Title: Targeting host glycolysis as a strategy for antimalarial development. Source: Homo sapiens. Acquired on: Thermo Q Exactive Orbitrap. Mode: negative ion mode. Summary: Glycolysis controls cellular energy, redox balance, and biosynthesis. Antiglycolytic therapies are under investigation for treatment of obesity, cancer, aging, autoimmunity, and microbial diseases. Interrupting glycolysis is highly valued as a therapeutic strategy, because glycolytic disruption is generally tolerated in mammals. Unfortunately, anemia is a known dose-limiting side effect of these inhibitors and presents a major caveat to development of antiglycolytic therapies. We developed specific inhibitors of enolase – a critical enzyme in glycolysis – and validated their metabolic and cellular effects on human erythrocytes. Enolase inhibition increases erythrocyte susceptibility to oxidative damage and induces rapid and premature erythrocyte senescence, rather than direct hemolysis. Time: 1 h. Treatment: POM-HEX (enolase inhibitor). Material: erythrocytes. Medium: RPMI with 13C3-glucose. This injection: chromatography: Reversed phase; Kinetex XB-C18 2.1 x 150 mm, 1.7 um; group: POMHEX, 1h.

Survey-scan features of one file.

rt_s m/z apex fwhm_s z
78 112.922 5.1e4 5 -
78 150.888 4.2e4 4 -
78 162.838 3.0e4 4 -
79 134.893 1.2e6 5 -
79 197.807 9.9e4 3 -
79 195.810 7.7e4 4 -
79 132.899 7.0e4 5 -
79 199.804 5.2e4 4 -
79 160.841 4.3e4 5 -
79 153.867 3.8e4 3 -
79 192.958 4.8e4 9 -
79 74.960 3.8e4 13 -
79 180.975 2.9e4 3 -
80 357.050 7.3e4 14 -
80 152.011 2.5e4 3 -
81 89.023 2.7e6 4 -
81 237.081 6.3e4 6 -
81 415.009 3.5e4 6 -
81 256.934 2.9e4 3 -
81 321.090 2.9e4 4 -
81 272.098 2.4e5 3 -
81 228.071 2.1e5 5 -
81 269.088 1.9e5 3 -
81 259.049 1.5e5 6 -
81 499.074 5.6e4 4 -
81 475.029 4.1e4 4 -
81 340.064 3.8e4 5 -
81 364.940 3.6e4 5 -
81 212.064 3.6e4 5 -
81 243.038 3.4e4 5 -
81 450.986 3.3e4 3 -
81 240.952 2.8e4 7 -
81 125.023 2.7e4 4 -
81 258.892 2.7e4 3 -
81 129.004 2.4e4 3 -
81 396.887 2.3e4 4 -
82 78.984 2.8e6 4 -
82 262.059 1.4e5 6 -
82 515.048 3.5e4 5 -
82 379.103 3.3e4 9 -
